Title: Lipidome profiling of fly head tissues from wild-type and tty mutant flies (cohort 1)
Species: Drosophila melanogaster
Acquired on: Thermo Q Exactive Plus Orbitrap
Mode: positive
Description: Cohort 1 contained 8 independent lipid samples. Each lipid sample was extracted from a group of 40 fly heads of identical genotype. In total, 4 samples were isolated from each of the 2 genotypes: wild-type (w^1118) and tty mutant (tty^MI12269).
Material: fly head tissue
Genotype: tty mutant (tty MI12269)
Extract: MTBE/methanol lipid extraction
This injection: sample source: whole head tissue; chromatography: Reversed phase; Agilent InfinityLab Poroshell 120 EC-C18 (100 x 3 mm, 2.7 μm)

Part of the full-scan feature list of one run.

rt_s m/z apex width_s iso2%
778 768.553 1.2e6 11 -
780 688.491 8.9e7 12 10
780 659.512 2.0e7 10 10
780 738.506 1.1e8 10 12
780 550.628 1.1e7 11 8
780 778.535 2.1e6 11 -
780 760.565 9.4e5 12 -
780 769.556 9.0e5 10 -
781 447.347 2.3e6 10 -
782 760.487 1.2e6 10 -
784 726.507 9.8e5 10 -
784 756.553 2.7e8 12 13
784 676.491 7.3e6 10 10
784 698.556 4.5e6 10 12
785 716.567 2.2e7 9 12
785 745.557 1.1e7 12 -
785 526.447 2.6e6 12 8
785 706.538 3.7e7 10 11
788 744.553 2.5e7 12 -
789 738.647 2.4e6 12 -
789 514.447 1.3e6 10 -
789 664.537 8.5e5 9 -
790 805.554 9.4e5 8 -
791 661.528 6.4e7 10 9
791 379.336 1.8e6 9 -
791 573.488 1.1e6 11 -
791 520.509 8.6e5 10 -
791 782.569 2.5e8 10 13
791 714.507 1.4e8 13 11
791 502.446 1.5e7 10 6
791 804.551 1.7e6 8 -
792 700.572 3.4e6 10 -
792 664.491 5.3e6 10 -
792 790.559 4.0e6 12 17
794 703.510 3.8e6 11 -
794 467.409 3.4e6 9 -
795 485.420 1.2e6 8 -
795 732.554 2.1e8 10 12
795 702.507 8.5e6 11 -
795 718.583 3.2e6 9 13
795 599.503 1.1e6 10 -
796 740.522 2.2e8 11 12
796 770.569 9.6e6 11 12
796 762.503 1.5e6 12 -
798 720.554 6.8e6 15 -
798 730.583 1.0e6 8 -
799 841.642 8.5e5 11 -
800 693.515 2.1e6 11 -
800 549.488 1.2e6 10 -
802 690.507 1.2e8 11 10
802 761.578 1.1e7 11 -
802 663.544 5.0e6 11 10
802 529.466 2.9e6 14 -
803 758.569 4.9e8 11 12
803 536.165 5.1e6 10 25
803 493.425 8.7e5 12 -
804 528.462 8.5e6 12 -
804 728.522 5.8e6 12 -
804 678.507 1.8e6 11 -
804 516.462 2.0e6 11 -
805 675.544 2.6e6 11 -
806 746.569 2.0e7 13 10
806 754.617 2.9e6 13 -
808 753.613 7.0e6 13 -
808 689.550 1.1e6 7 -
809 716.523 2.8e8 12 11
809 817.643 1.4e6 9 -
809 784.585 2.0e8 12 13
809 705.553 1.4e6 11 -
810 687.544 1.1e7 11 -
810 554.514 8.3e5 11 -
810 575.504 2.3e6 12 7
811 700.528 2.8e6 12 -
811 704.523 1.0e7 12 -
811 688.547 5.1e6 11 -
811 554.478 3.5e6 11 9
812 744.598 2.5e6 9 -
814 745.602 1.3e6 9 -
814 705.526 4.6e6 11 -
815 734.570 8.7e7 11 11
815 772.585 1.9e7 12 14
815 542.478 1.3e6 14 -
817 745.547 4.0e6 12 -
817 601.519 1.3e6 11 -
818 843.659 9.4e5 13 -
819 760.584 2.6e8 12 12
819 742.538 1.9e8 14 12
819 689.559 9.1e7 12 10
819 730.538 1.2e7 12 -
819 764.519 1.2e6 12 -
819 548.540 8.7e5 11 -
820 692.523 5.8e6 10 12
820 728.604 2.1e6 10 7
821 495.441 3.0e6 12 -
822 544.457 1.1e6 9 -
822 764.597 8.4e5 10 -
822 580.494 1.3e6 9 -
822 520.509 1.2e6 12 -
822 458.420 9.3e5 11 -
822 744.590 9.0e5 7 -
823 530.478 1.7e7 11 8
823 538.519 3.9e6 12 -
823 513.452 1.0e6 10 -
823 701.559 9.5e5 11 -
824 612.181 1.5e6 9 -
824 610.184 4.9e6 10 -
824 721.547 4.4e6 11 -
824 496.444 1.0e6 11 -
824 578.522 1.0e6 10 -
826 718.538 2.6e8 11 -
826 748.585 7.9e6 15 -
826 611.184 2.2e6 10 -
826 703.547 2.1e6 11 -
826 819.658 1.3e6 12 -
826 750.591 1.3e6 10 -
827 720.544 2.7e7 12 -
827 691.576 7.8e6 10 12
827 577.519 2.2e6 10 -
828 786.600 1.5e8 13 -
828 702.543 4.0e6 11 -
828 749.588 3.4e6 15 -
828 558.500 1.5e6 9 -
828 577.504 8.4e5 5 -
830 556.494 2.1e7 10 -
830 703.575 2.9e6 13 14
830 521.457 1.8e6 9 10
830 706.539 1.6e6 15 -
830 311.258 1.5e6 16 -
830 770.605 1.3e6 12 -
830 539.467 9.0e5 8 -
831 774.601 9.4e6 15 -
832 544.494 1.5e6 14 -
833 776.607 1.4e6 15 -
833 744.553 2.4e8 15 -
833 603.535 1.6e6 15 -
833 845.674 1.5e6 13 -
833 831.659 8.9e5 13 -
834 716.578 9.6e5 15 -
835 547.472 8.6e5 9 -
836 745.557 1.1e8 15 -
836 582.509 1.7e7 12 8
836 747.562 4.7e6 13 -
836 746.604 1.1e6 10 -
837 728.559 1.8e8 12 -
837 731.568 3.7e6 10 -
837 715.576 2.0e6 15 -
837 766.535 1.4e6 15 -
837 812.616 1.1e6 12 -
837 587.540 1.1e6 10 -
837 570.509 4.0e6 11 8
837 829.679 1.2e6 11 19
837 800.616 1.1e6 17 -
837 716.559 1.1e6 10 -
837 750.540 9.5e5 12 -
838 678.543 1.7e6 10 -
839 685.203 3.3e6 10 27
839 546.525 2.3e6 9 8
841 762.600 4.2e7 11 13
841 704.559 1.9e7 11 12
841 608.525 7.7e6 11 -
841 684.203 5.6e6 10 -
841 771.572 1.4e6 11 -
843 788.616 4.0e7 12 13
843 717.591 3.0e7 11 10
843 720.555 1.1e7 9 10
843 663.454 4.3e6 11 -
843 609.528 3.6e6 10 -
843 770.569 3.1e6 11 -
844 680.480 1.4e6 12 15
845 772.621 7.8e6 11 13
845 764.574 1.4e6 11 16
845 750.558 8.7e5 12 -
847 568.557 1.3e6 11 -
847 817.679 8.7e5 12 -
847 730.575 2.7e8 15 -
847 746.568 7.3e7 14 -
847 566.551 1.6e7 12 -
847 733.583 5.3e6 11 -
847 548.540 4.0e6 13 -
847 558.509 3.9e6 11 6
847 572.489 2.0e6 11 8
847 596.525 1.8e6 18 -
847 831.695 1.8e6 11 -
847 664.457 1.8e6 11 -
847 635.544 1.7e6 12 -
847 749.577 1.5e6 12 -
847 776.617 1.4e6 12 -
848 589.555 1.5e6 14 -
849 567.554 6.2e6 12 -
849 549.544 1.6e6 12 -
851 815.635 1.4e6 14 -
851 720.611 1.3e6 14 -
852 748.575 7.7e6 14 -
852 634.541 3.8e6 12 -
852 584.525 5.2e7 11 9
852 598.504 4.0e6 10 -
852 549.488 3.6e6 11 -
852 814.632 3.1e6 12 -
852 719.608 3.0e6 13 -
852 311.258 2.4e6 13 -
